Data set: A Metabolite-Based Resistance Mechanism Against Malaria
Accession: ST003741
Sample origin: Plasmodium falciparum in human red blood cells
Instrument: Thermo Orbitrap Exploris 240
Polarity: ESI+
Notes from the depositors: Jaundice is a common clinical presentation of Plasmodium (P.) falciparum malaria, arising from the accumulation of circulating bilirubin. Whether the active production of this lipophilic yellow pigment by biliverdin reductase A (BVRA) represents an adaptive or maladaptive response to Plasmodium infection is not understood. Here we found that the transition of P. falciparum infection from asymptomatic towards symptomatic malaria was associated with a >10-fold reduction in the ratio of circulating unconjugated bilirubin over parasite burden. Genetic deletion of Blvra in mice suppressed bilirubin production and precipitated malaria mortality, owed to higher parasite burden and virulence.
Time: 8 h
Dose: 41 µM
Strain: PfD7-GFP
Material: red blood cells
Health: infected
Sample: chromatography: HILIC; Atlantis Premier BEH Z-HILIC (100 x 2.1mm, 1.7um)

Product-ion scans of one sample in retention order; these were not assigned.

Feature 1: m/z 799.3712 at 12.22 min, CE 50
strong (>30%): 110.0713 129.1020 86.0961 396.3496

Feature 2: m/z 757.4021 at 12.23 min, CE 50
strong (>30%): 110.0712 84.0807 169.9870 120.0812 475.4890

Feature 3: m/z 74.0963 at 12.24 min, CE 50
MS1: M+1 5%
strong (>30%): 74.0964
medium (5-30%): 46.0651

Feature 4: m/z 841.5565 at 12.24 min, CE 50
strong (>30%): 489.1151

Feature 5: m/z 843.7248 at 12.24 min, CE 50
strong (>30%): 110.0714 120.0814
medium (5-30%): 667.4302 129.1025

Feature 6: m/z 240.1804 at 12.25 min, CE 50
strong (>30%): 228.4269 206.5075 159.6235 84.5814 91.3108

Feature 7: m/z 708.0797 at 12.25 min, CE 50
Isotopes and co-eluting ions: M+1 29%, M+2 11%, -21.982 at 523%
strong (>30%): 222.9147 124.9378 191.6439 225.0556

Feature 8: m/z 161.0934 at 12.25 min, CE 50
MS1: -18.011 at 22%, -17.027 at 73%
strong (>30%): 114.0848 115.0882 65.0736
medium (5-30%): 80.0605

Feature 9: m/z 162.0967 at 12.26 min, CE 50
strong (>30%): 115.0880
medium (5-30%): 162.0968 87.0738 98.0614 100.0771
weak (<5%): 86.0658

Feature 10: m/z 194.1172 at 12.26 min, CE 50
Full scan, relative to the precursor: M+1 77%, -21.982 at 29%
strong (>30%): 135.0442 194.1180
medium (5-30%): 58.0652 107.0494 62.9089

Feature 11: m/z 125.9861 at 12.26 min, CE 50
strong (>30%): 108.0444 84.9598 72.9683 94.0710

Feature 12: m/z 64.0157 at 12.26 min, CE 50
strong (>30%): 51.2424 55.5282
